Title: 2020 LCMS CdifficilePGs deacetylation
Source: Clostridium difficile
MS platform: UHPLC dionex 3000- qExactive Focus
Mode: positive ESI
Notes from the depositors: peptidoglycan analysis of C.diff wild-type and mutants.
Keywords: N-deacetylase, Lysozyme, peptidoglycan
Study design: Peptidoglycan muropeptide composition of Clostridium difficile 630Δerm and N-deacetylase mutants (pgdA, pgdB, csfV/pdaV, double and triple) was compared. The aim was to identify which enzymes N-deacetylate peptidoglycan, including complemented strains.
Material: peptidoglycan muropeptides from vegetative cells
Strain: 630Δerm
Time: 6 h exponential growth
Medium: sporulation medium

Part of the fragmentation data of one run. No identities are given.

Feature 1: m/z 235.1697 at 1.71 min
57.071/3; 90.977/4; 136.931/3; 154.942/6; 172.952/7; 179.107/7; 190.989/5; 193.930/20; 195.968/7; 211.941/15; 213.922/3; 213.941/5; 216.951/3; 235.169/100

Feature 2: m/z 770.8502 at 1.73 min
90.977/13; 158.964/11; 226.951/100; 227.955/5; 294.938/6; 362.926/19; 430.913/4

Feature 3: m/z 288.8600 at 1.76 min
186.912/78; 204.923/16; 288.860/100

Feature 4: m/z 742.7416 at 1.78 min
386.839/4; 390.807/3; 408.819/10; 426.830/20; 430.801/4; 448.812/12; 488.785/4; 492.757/8; 506.795/5; 510.768/56; 528.778/100; 530.782/5; 546.788/31

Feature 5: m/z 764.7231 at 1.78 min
142.948/37; 164.930/12; 426.831/3; 448.810/3; 510.768/16; 528.779/19; 532.749/59; 541.752/7; 546.789/6; 550.760/100; 568.768/35; 594.703/8; 612.714/34; 630.724/21

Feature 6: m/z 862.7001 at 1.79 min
142.948/27; 164.929/5; 510.767/9; 528.778/27; 532.749/23; 541.753/5; 546.791/12; 550.760/100; 559.764/6; 568.770/83; 612.717/31; 630.724/47; 648.736/35; 666.743/10

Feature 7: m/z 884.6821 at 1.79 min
142.948/33; 164.930/10; 532.748/9; 550.761/19; 568.768/14; 572.740/14; 590.752/76; 603.716/10; 612.722/22; 621.727/14; 634.697/42; 652.708/100; 670.720/71; 688.728/15

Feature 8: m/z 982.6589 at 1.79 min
142.948/8; 568.769/7; 590.752/51; 612.722/10; 621.730/16; 630.734/19; 634.696/16; 652.708/62; 661.720/7; 670.719/100; 672.719/6; 688.729/58; 732.668/6; 750.690/7

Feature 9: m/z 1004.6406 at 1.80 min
590.754/11; 652.709/16; 656.678/11; 674.691/100; 683.693/16; 692.700/91; 701.703/10; 705.666/10; 710.711/83; 714.670/10; 736.648/19; 754.657/44; 772.663/31; 790.679/13

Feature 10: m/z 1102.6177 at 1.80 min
674.690/44; 683.695/16; 692.700/79; 701.707/17; 710.711/100; 712.711/10; 714.674/9; 723.674/14; 732.682/17; 741.689/11; 754.656/35; 772.667/42; 790.677/41; 808.689/22

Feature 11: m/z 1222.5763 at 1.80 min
714.681/12; 732.693/50; 754.665/13; 763.671/16; 772.677/12; 776.639/24; 785.642/11; 794.649/73; 803.652/19; 812.659/100; 830.670/85; 874.614/15; 892.624/14; 910.635/11

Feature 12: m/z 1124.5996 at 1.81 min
710.710/10; 714.681/28; 732.693/74; 745.661/14; 754.664/23; 763.669/10; 772.677/10; 776.639/53; 785.643/16; 794.649/100; 803.648/9; 812.660/81; 830.668/36; 856.605/10

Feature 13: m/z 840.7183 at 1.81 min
404.848/6; 426.830/7; 448.812/6; 510.767/25; 528.778/100; 530.780/6; 546.788/92

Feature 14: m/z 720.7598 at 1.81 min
284.889/11; 368.825/4; 386.838/26; 404.847/38; 408.819/24; 426.829/100; 470.771/4; 488.785/32; 506.726/4; 506.794/62; 524.805/33

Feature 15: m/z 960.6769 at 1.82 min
142.948/9; 528.775/10; 532.744/9; 546.788/8; 550.760/58; 559.764/6; 568.770/100; 590.741/5; 599.748/9; 608.754/6; 612.714/15; 630.726/49; 648.737/60; 666.747/49

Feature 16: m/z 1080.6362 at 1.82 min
590.752/30; 621.732/9; 630.736/13; 634.697/6; 639.738/9; 652.708/40; 661.712/11; 670.719/97; 679.725/11; 688.729/100; 732.676/6; 750.688/9; 768.693/11; 786.705/10

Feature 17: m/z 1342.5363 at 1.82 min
816.633/32; 825.638/16; 834.642/80; 843.648/14; 852.651/100; 856.615/19; 865.620/28; 874.625/33; 883.628/26; 892.636/13; 896.596/39; 914.609/71; 932.618/83; 950.629/56

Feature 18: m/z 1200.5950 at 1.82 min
674.688/15; 683.690/4; 692.700/40; 701.704/14; 710.711/100; 723.674/5; 732.685/16; 741.688/18; 750.693/18; 754.659/15; 759.699/6; 772.667/36; 790.677/70; 808.688/64

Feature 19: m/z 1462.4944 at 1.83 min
874.636/23; 905.611/17; 914.619/13; 918.583/25; 927.585/13; 936.590/73; 945.594/28; 954.600/100; 963.607/13; 972.611/69; 1016.555/21; 1034.571/23; 1052.576/23; 1070.581/12

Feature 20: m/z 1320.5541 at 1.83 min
732.693/23; 763.670/8; 772.677/9; 776.641/7; 794.649/35; 803.654/16; 812.659/89; 821.665/14; 830.670/100; 852.638/6; 874.612/9; 892.626/18; 910.636/20; 928.647/20

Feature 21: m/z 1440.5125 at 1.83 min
816.631/13; 834.641/43; 852.652/72; 856.612/7; 865.617/13; 874.625/20; 883.628/26; 892.635/22; 896.595/18; 901.638/11; 914.608/52; 923.616/8; 932.618/100; 950.628/99

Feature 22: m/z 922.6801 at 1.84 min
142.948/100; 164.930/17; 552.743/11; 561.750/35; 570.756/44; 579.761/19; 583.721/19; 592.730/42; 601.735/68; 602.732/9; 610.739/63; 619.745/43; 632.710/9; 641.716/16

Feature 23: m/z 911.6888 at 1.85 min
142.948/100; 164.930/15; 262.908/7; 519.778/4; 541.754/24; 550.760/48; 559.765/60; 560.762/7; 568.769/29; 572.732/6; 581.737/19; 590.743/36; 599.749/33; 608.753/19

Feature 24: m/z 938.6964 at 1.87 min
510.768/5; 528.779/47; 546.789/100; 548.791/4; 608.748/5; 626.755/8; 644.764/11; 680.679/4

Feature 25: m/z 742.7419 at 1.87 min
142.948/7; 390.808/5; 404.847/6; 408.819/15; 426.830/20; 430.798/4; 448.811/10; 488.784/5; 492.756/8; 506.797/5; 510.768/54; 528.778/100; 530.778/4; 546.789/32

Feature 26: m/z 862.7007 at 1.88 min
142.948/6; 255.237/4; 510.768/13; 528.779/22; 532.750/23; 546.788/7; 550.760/100; 565.063/4; 568.770/81; 586.806/4; 612.719/25; 630.727/58; 648.738/31; 666.746/7

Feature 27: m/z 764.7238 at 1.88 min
142.948/12; 408.821/4; 426.828/4; 448.810/9; 510.770/20; 528.779/27; 532.748/58; 550.679/4; 550.760/100; 552.762/4; 568.768/30; 594.705/9; 612.715/27; 630.729/16

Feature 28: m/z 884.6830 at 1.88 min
532.752/4; 550.762/14; 568.768/7; 572.743/16; 590.667/4; 590.753/71; 630.725/4; 634.698/33; 652.708/100; 670.719/58; 672.721/3; 688.728/18; 703.698/3; 735.173/3

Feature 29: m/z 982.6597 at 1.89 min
550.763/9; 572.744/4; 590.752/46; 634.696/13; 652.606/3; 652.708/63; 670.719/100; 688.729/53; 690.733/5; 702.184/4; 702.691/4; 732.675/4; 733.658/4; 750.688/4

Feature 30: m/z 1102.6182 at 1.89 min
674.691/45; 692.701/67; 710.712/100; 754.656/41; 772.667/50; 790.679/50; 804.627/12; 805.644/14; 806.143/21; 808.691/18; 871.664/14; 942.595/16; 943.091/17; 943.590/13

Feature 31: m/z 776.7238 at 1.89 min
142.948/6; 598.715/5; 642.727/100; 644.729/6; 660.735/14; 704.679/6; 722.691/32

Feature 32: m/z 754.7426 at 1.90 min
142.948/7; 540.778/54; 558.789/47; 602.734/45; 604.736/5; 620.744/93; 622.742/8; 638.755/100; 640.756/7

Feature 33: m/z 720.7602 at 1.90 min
142.949/8; 241.109/6; 284.889/11; 386.838/38; 404.849/40; 408.819/25; 426.829/100; 488.785/46; 506.796/75; 524.805/29; 667.722/13; 668.722/28; 685.735/14; 686.729/31

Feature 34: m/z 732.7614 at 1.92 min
518.797/100; 520.800/6; 536.807/25; 580.754/4; 598.763/44; 616.773/5

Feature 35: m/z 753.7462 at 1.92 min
104.855/7; 162.867/6; 185.973/7; 352.211/6; 463.367/7; 539.785/11; 540.781/50; 557.796/14; 558.791/58; 602.734/39; 619.747/15; 620.746/70; 637.756/29; 638.754/100

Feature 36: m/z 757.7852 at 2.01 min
561.831/72; 562.828/100; 563.836/5; 579.841/11; 580.839/15; 659.807/4; 660.807/6; 678.817/5

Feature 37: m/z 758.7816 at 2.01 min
561.830/4; 562.828/100; 563.837/7; 564.831/6; 580.838/15; 660.803/5; 661.822/3; 662.828/10

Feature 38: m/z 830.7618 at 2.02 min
474.874/4; 535.836/4; 536.832/100; 537.837/6; 538.839/8; 634.804/10; 636.830/10; 652.818/11

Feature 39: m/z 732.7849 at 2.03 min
474.876/17; 518.822/6; 536.832/100; 537.842/7; 538.846/14; 556.865/9; 636.830/8; 654.843/3

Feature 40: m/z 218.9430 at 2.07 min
111.081/7; 120.966/100; 121.065/4; 153.091/5; 154.942/7; 165.091/5; 172.953/7; 175.148/7; 193.159/8; 200.947/4; 203.142/5; 205.159/11

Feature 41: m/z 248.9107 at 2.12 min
60.045/4; 98.985/7; 155.051/3; 172.077/5; 190.088/8; 207.103/5; 208.099/26; 213.092/3; 214.088/16; 231.102/20; 232.099/100; 233.102/10; 248.911/9

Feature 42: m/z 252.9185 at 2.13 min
98.985/13; 136.931/16; 154.942/32; 172.952/39; 188.070/4; 190.963/9; 218.930/5; 234.908/18; 236.941/100; 252.919/82

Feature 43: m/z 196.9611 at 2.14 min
74.097/14; 98.985/100; 100.076/5; 179.991/8

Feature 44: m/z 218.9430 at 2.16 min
57.071/6; 111.081/9; 120.966/100; 136.931/9; 153.091/6; 154.942/21; 165.091/7; 172.952/28; 175.148/7; 190.963/6; 193.159/13; 200.947/14; 203.143/6; 205.159/19

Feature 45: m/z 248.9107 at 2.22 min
69.937/3; 98.985/70; 114.866/3; 155.051/4; 174.992/4; 190.089/6; 206.982/3; 207.103/5; 208.099/21; 214.089/14; 231.102/14; 232.098/100; 233.102/6; 248.911/40

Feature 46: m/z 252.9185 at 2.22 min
98.985/13; 136.931/14; 154.942/33; 172.952/41; 190.963/8; 208.985/3; 218.930/4; 234.908/21; 236.941/90; 252.919/100

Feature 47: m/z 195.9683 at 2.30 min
98.985/100; 136.931/7; 154.942/15; 168.066/3; 172.952/20; 179.991/4; 190.963/4

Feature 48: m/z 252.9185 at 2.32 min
57.071/4; 98.985/13; 136.931/21; 154.942/40; 172.952/47; 188.070/4; 190.963/12; 197.117/4; 206.082/3; 229.928/4; 234.908/22; 236.941/54; 252.919/100

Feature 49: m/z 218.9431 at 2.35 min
57.071/12; 111.081/24; 120.966/100; 136.931/34; 153.091/9; 154.942/74; 165.091/14; 172.952/96; 175.148/23; 182.937/11; 190.963/18; 193.159/30; 200.947/59; 205.159/48

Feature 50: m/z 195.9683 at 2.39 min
98.985/100; 136.931/9; 154.942/21; 168.065/5; 172.952/24; 179.991/3; 190.963/6

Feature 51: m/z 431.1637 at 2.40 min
210.073/7; 234.908/11; 244.079/35; 245.083/4; 252.918/100; 254.923/4; 270.929/48; 332.885/19; 350.895/13; 431.163/14

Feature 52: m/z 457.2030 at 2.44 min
60.045/4; 162.076/5; 188.092/51; 206.102/9; 232.118/5; 236.113/3; 254.123/43; 278.123/78; 279.127/18; 296.134/100; 296.168/3; 297.138/15; 361.893/4

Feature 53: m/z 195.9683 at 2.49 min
98.985/100; 136.931/7; 150.055/3; 154.942/19; 168.066/6; 172.952/43; 178.922/4; 179.991/4; 190.963/12; 195.968/4

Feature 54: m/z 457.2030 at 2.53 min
162.076/7; 188.092/51; 189.095/25; 190.097/22; 278.123/35; 279.127/31; 280.128/62; 296.134/41; 297.138/44; 298.139/100; 299.143/10; 361.892/8; 362.852/7; 362.894/57

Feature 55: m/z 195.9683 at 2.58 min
98.985/100; 136.931/6; 137.035/4; 140.071/4; 150.055/4; 152.071/3; 154.942/18; 168.066/9; 172.952/51; 179.991/4; 190.963/15; 195.968/5

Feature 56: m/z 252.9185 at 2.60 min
57.071/3; 98.985/21; 136.931/17; 154.942/36; 172.952/46; 188.070/5; 190.963/9; 197.117/5; 206.082/4; 208.984/6; 229.928/5; 234.908/22; 236.941/36; 252.918/100

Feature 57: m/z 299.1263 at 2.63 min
57.071/7; 130.939/50; 153.013/7; 187.001/100; 188.005/3; 188.997/11; 243.065/3; 252.919/24; 270.929/17

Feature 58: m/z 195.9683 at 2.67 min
98.985/100; 122.061/4; 136.931/17; 137.035/4; 140.071/4; 150.055/5; 150.092/3; 154.942/42; 168.065/10; 172.952/50; 178.922/5; 179.991/5; 190.963/12; 195.968/5

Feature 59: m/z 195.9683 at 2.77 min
98.985/100; 122.060/4; 136.931/39; 137.034/4; 140.070/6; 150.055/5; 154.942/77; 168.065/12; 172.952/98; 177.958/6; 178.922/6; 179.991/8; 190.963/20; 195.968/11

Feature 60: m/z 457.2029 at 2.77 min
60.045/8; 162.077/8; 188.092/17; 189.096/13; 206.102/13; 207.106/10; 233.121/9; 278.123/61; 279.127/100; 280.129/20; 296.134/49; 297.137/88; 298.139/23; 362.891/11
